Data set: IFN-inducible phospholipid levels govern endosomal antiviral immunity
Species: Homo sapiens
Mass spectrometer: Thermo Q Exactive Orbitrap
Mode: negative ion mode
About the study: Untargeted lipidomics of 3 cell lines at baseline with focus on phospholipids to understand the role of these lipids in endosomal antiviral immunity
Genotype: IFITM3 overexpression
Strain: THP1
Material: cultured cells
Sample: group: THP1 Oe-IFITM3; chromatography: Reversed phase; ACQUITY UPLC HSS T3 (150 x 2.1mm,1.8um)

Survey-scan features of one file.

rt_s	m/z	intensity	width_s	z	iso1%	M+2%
326	271.9416	6.2e3	137	-	-	-
326	327.2556	5.3e3	15	-	-	-
326	150.0667	2.1e4	17	-	-	-
326	257.2132	8.8e3	24	-	-	-
326	305.0246	5.8e3	9	-	-	-
326	255.2472	5.4e3	4	-	-	-
326	236.1048	4.9e3	26	-	-	-
326	183.0663	4.7e3	5	-	-	-
328	569.1362	4.6e3	19	-	-	-
330	257.9257	6.0e3	33	-	-	-
330	395.1528	5.4e3	19	-	-	-
331	379.1576	4.1e4	18	1	23	-
331	314.1692	3.5e4	17	-	-	-
331	183.0114	2.4e4	17	-	-	-
331	645.3291	1.1e4	13	-	-	-
331	311.1458	9.6e3	16	-	-	-
331	487.1326	6.4e3	15	-	-	-
331	311.1401	6.0e3	13	-	-	-
331	165.0190	5.4e3	43	-	-	-
331	478.1511	5.3e3	18	-	-	-
332	396.1476	8.0e4	18	1	23	-
332	393.1734	5.0e4	17	1	29	-
332	311.1512	3.2e4	18	1	12	12
332	619.2919	1.9e4	3	1	26	-
332	291.2010	7.7e3	20	-	-	-
332	455.1442	6.4e3	15	-	-	-
332	469.1596	6.4e3	15	-	-	-
332	209.1186	5.1e3	99	-	-	-
332	160.9117	5.0e3	16	-	-	-
332	473.1169	4.7e3	5	-	-	-
332	411.0955	1.4e4	16	1	34	-
332	461.1602	8.7e3	14	-	-	-
332	453.1821	5.5e3	15	-	-	-
333	369.1285	1.7e4	17	1	22	-
333	488.1309	6.3e3	17	-	-	-
333	412.1218	5.9e3	21	-	-	-
333	321.2114	9.1e3	5	-	-	-
333	182.8565	7.2e3	14	-	-	-
333	195.1391	5.6e3	68	-	-	-
333	150.8891	4.6e3	25	-	-	-
334	162.0346	2.4e4	18	-	-	-
334	475.1767	1.2e4	18	-	-	-
334	451.0884	1.1e4	13	-	-	-
334	623.3466	6.6e3	7	-	-	-
334	313.1759	8.7e4	17	1	9	6
334	194.0823	1.6e4	5	-	-	-
334	393.2095	1.4e4	17	-	-	-
334	371.1255	8.7e3	17	-	-	-
334	570.1345	7.3e3	13	-	-	-
334	209.8501	6.2e3	24	-	-	-
334	437.2691	4.9e3	25	-	-	-
334	551.1625	4.9e3	13	-	-	-
334	409.2465	4.6e3	5	-	-	-
334	237.9510	4.5e3	6	-	-	-
335	345.2448	5.8e3	6	-	-	-
335	469.2677	4.8e3	18	-	-	-
336	311.1549	2.6e4	16	-	-	-
336	431.1294	8.0e3	15	-	-	-
336	409.1474	7.5e3	17	-	-	-
336	272.8619	5.0e3	44	-	-	-
336	258.9017	6.7e3	27	-	-	-
336	311.1992	5.2e3	18	-	-	-
336	481.1258	5.0e3	11	-	-	-
337	255.2475	6.9e3	10	-	-	-
337	555.3037	5.8e3	5	-	-	-
338	509.2988	1.5e4	6	1	29	-
338	438.1795	1.3e4	4	-	-	-
338	243.9001	5.7e3	18	-	-	-
338	385.9659	4.7e3	5	-	-	-
338	393.2970	4.9e3	18	-	-	-
340	150.0666	1.9e4	4	-	-	-
340	222.1253	4.8e3	27	-	-	-
340	305.0245	4.7e3	11	-	-	-
340	236.1048	4.5e3	12	-	-	-
340	481.2591	8.9e3	5	-	-	-
341	555.2752	2.3e4	4	1	28	-
341	223.1708	2.3e4	4	-	-	-
342	713.1845	6.1e3	5	-	-	-
342	317.9780	4.7e3	15	-	-	-
343	295.2290	4.2e4	5	-	-	-
343	619.2918	3.7e4	4	1	33	-
343	297.0484	1.2e4	3	-	-	-
343	232.9662	5.2e3	75	-	-	-
344	313.0799	2.7e4	4	1	19	17
344	150.0667	1.8e4	6	-	-	-
344	205.9624	5.1e3	54	-	-	-
345	482.2062	6.2e3	3	-	-	-
345	345.2452	5.5e3	9	-	-	-
345	531.2750	7.6e3	7	-	-	-
345	595.2916	7.0e3	4	-	-	-
345	479.2314	5.3e3	2	-	-	-
347	443.3186	2.0e4	4	1	20	-
347	520.2703	7.5e3	4	-	-	-
347	578.3295	1.1e4	5	-	-	-
349	1465.9714	4.7e3	6	-	-	-
350	351.2226	6.6e4	3	1	17	-
350	507.2750	1.6e4	4	1	38	-
351	555.2752	5.7e4	3	1	29	-
351	150.0667	2.0e4	8	-	-	-
351	388.1573	1.8e4	4	-	-	-
